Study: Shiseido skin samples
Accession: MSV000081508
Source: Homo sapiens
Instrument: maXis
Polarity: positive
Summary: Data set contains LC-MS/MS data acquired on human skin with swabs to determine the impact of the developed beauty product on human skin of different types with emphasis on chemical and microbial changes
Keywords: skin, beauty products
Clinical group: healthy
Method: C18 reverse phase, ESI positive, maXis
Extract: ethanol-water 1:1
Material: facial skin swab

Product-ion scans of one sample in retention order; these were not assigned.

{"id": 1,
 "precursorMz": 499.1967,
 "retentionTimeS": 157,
 "msms": [[207.0559, 6], [233.0676, 5], [238.9533, 5], [256.1442, 4], [277.0925, 7], [312.1752, 5], [321.1201, 9], [379.1740, 6], [409.1701, 19], [453.2000, 100], [454.2017, 19], [455.1974, 8], [479.2492, 7], [497.2968, 5]]}

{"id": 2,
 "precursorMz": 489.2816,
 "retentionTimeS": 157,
 "msms": [[119.0700, 36], [131.0727, 45], [133.0854, 100], [145.0441, 41], [145.0904, 66], [164.1044, 35], [177.1104, 83], [189.1112, 34], [207.1212, 36], [274.0851, 34], [283.1276, 57], [335.1647, 43], [446.8493, 35], [470.2927, 35]]}

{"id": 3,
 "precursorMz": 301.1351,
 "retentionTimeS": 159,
 "msms": [[103.0622, 5], [182.0698, 5], [188.0685, 5], [198.0319, 6], [202.0902, 8], [204.0817, 5], [211.0975, 8], [222.9042, 7], [226.0962, 29], [249.0661, 10], [270.1144, 5], [279.1259, 6], [299.1372, 9], [301.1388, 100]]}

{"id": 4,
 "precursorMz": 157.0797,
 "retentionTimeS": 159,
 "msms": [[95.0847, 4], [113.9614, 6], [117.0397, 5], [123.0830, 2], [124.9743, 7], [135.1678, 3], [157.0830, 100]]}

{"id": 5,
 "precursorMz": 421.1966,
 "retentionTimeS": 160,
 "msms": [[148.0589, 62], [191.1115, 66], [249.0627, 66], [250.1303, 81], [288.1486, 66], [316.9485, 86], [346.8253, 64], [350.1021, 75], [375.2481, 72], [388.8546, 100], [401.2310, 81], [403.1566, 78], [406.1812, 67], [419.1873, 65]]}

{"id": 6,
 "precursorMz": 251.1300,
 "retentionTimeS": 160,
 "msms": [[111.0401, 52], [165.0647, 22], [181.0395, 19], [185.0285, 23], [192.1116, 25], [193.0630, 23], [195.9090, 20], [198.9268, 42], [207.0490, 32], [216.9325, 31], [228.1040, 30], [232.9825, 23], [234.9491, 100], [249.1140, 83]]}

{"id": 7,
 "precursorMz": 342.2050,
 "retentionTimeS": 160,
 "msms": [[87.0479, 91], [133.1149, 63], [134.0869, 62], [145.0845, 64], [151.1037, 54], [177.1133, 56], [199.0857, 55], [201.1155, 100], [211.0995, 52], [211.1442, 63], [227.0340, 63], [322.8949, 60], [325.1827, 74], [340.2169, 52]]}

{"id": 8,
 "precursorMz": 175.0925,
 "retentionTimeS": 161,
 "msms": [[111.0770, 60], [114.0925, 89], [138.9666, 67], [139.0793, 100], [157.0846, 100], [175.0897, 56]]}

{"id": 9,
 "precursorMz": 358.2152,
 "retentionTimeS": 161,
 "msms": [[158.1167, 77], [211.0885, 100], [220.0872, 52], [237.0272, 64], [249.1296, 90], [253.0709, 53], [260.1225, 55], [263.1136, 86], [270.1202, 56], [293.0887, 53], [298.1996, 64], [298.9204, 66], [299.2075, 70], [331.0735, 60]]}

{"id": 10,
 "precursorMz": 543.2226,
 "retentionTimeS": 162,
 "msms": [[207.0524, 4], [233.0699, 18], [249.1180, 11], [251.0806, 6], [277.0932, 18], [303.1087, 3], [321.1204, 6], [365.1520, 4], [409.1675, 5], [453.1935, 10], [497.2262, 100], [498.2318, 15], [499.2363, 7], [536.9953, 3]]}

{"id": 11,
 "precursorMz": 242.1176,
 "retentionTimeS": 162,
 "msms": [[144.0672, 93], [146.0712, 61], [150.1049, 100], [162.0425, 74], [171.0474, 58], [174.0637, 55], [193.0545, 99], [209.1018, 83], [218.0487, 64], [220.1132, 83]]}

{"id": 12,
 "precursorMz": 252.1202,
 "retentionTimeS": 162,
 "msms": [[85.0988, 11], [91.0534, 10], [147.0245, 13], [163.0582, 14], [193.0645, 43], [199.0906, 21], [207.0878, 11], [213.9166, 10], [219.0846, 19], [234.9526, 100], [235.9539, 10], [242.1301, 11], [248.9399, 11], [250.1227, 21]]}
